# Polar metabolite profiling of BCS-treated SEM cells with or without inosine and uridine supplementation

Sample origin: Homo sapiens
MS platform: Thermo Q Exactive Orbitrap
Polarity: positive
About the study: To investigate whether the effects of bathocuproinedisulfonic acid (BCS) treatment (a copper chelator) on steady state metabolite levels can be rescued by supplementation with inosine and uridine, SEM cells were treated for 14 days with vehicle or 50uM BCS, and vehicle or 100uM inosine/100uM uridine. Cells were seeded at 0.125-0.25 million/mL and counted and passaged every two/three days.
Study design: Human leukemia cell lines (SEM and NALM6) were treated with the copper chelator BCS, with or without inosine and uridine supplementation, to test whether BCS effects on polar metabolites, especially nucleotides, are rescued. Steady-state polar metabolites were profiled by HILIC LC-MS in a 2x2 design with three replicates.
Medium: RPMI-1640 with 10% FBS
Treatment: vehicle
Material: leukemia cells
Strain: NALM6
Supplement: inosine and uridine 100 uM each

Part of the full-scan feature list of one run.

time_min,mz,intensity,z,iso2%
11.95,988.311,5.6e4,-,-
11.95,542.117,5.3e4,-,-
11.97,176.139,3.5e5,-,-
11.97,243.965,3.0e5,-,-
11.97,129.139,7.4e4,-,-
11.97,388.253,5.8e4,-,-
11.97,455.022,5.5e4,-,-
11.99,407.043,8.6e5,1,-
11.99,424.101,5.8e5,1,-
11.99,828.590,3.0e5,-,-
11.99,480.098,2.6e5,1,-
11.99,993.706,1.9e5,-,-
11.99,423.017,1.3e5,-,-
11.99,994.107,1.1e5,-,-
11.99,185.128,1.1e5,-,-
11.99,367.050,1.1e5,-,-
11.99,448.232,5.8e4,-,-
12.01,345.050,1.0e5,-,-
12.03,189.160,7.0e5,-,-
12.03,828.256,5.7e5,-,-
12.03,321.045,2.0e5,-,-
12.03,206.055,1.7e5,-,-
12.03,232.043,1.3e5,-,-
12.03,485.053,1.2e5,-,-
12.03,396.394,1.2e5,-,-
12.03,343.027,7.9e4,-,-
12.05,709.933,9.7e5,-,-
12.05,993.506,2.2e5,-,-
12.05,443.304,6.4e4,-,-
12.05,824.096,5.8e4,-,-
12.05,464.941,5.6e4,-,-
12.07,385.061,6.4e4,-,-
12.07,327.032,5.9e4,-,-
12.07,203.062,5.4e4,-,-
12.07,130.123,5.1e4,-,-
12.09,827.921,4.2e5,1,-
12.09,435.076,9.7e4,-,-
12.09,190.163,6.9e4,-,-
12.09,540.100,6.1e4,-,-
12.09,184.082,5.8e4,-,-
12.09,614.482,5.0e4,-,-
12.11,993.305,1.6e5,-,-
12.11,503.064,1.2e5,-,-
12.11,334.076,1.1e5,-,-
12.11,230.027,8.2e4,-,-
12.11,214.032,6.3e4,-,-
12.11,712.219,5.9e4,-,-
12.11,254.084,5.6e4,-,-
12.13,710.076,8.5e5,-,-
12.13,709.647,3.2e5,-,-
12.13,142.939,1.5e5,-,-
12.13,710.936,7.1e4,-,-
12.13,426.368,5.4e4,-,-
12.13,250.051,5.0e4,-,-
12.15,621.442,4.4e5,-,-
12.15,453.087,9.0e4,-,-
12.15,429.288,5.6e4,-,-
12.17,710.219,6.6e5,-,-
12.17,475.069,1.1e5,-,-
12.17,172.116,6.5e4,-,-
12.18,536.006,9.6e4,-,-
12.18,498.109,7.6e4,-,-
12.18,406.145,7.0e4,-,-
12.20,446.094,6.6e5,1,-
12.20,463.121,1.0e5,-,-
12.20,409.058,9.3e4,-,-
12.20,411.057,9.2e4,-,-
12.20,138.076,6.8e4,-,-
12.22,445.098,1.7e5,-,-
12.22,621.067,1.6e5,-,-
12.22,451.050,1.5e5,-,-
12.22,154.086,5.3e4,-,-
12.24,70.065,5.0e4,-,-
12.26,988.588,2.1e5,-,-
12.26,115.087,1.7e5,-,-
12.26,473.032,1.1e5,-,-
12.28,116.071,8.8e5,1,-
12.28,339.055,3.7e5,1,-
12.28,621.192,3.3e5,2,-
12.28,710.649,1.4e5,-,-
12.28,377.011,9.7e4,-,-
12.28,106.086,5.0e4,-,-
12.30,386.092,8.3e4,-,-
12.34,988.646,2.5e5,-,-
12.34,988.528,1.8e5,-,-
12.36,243.158,2.2e5,-,-
12.36,988.881,1.5e5,-,-
12.36,933.778,1.2e5,-,-
12.36,405.009,9.3e4,-,-
12.36,987.646,7.9e4,-,-
12.36,598.068,7.6e4,-,-
12.36,406.097,6.4e4,-,-
12.38,385.037,2.4e5,-,-
12.38,380.081,1.7e5,-,-
12.38,345.044,1.1e5,-,-
12.38,934.000,9.9e4,-,-
12.40,587.995,1.2e5,-,-
12.40,470.114,8.2e4,-,-
12.42,363.055,3.9e5,1,-
12.42,563.977,2.0e5,-,-
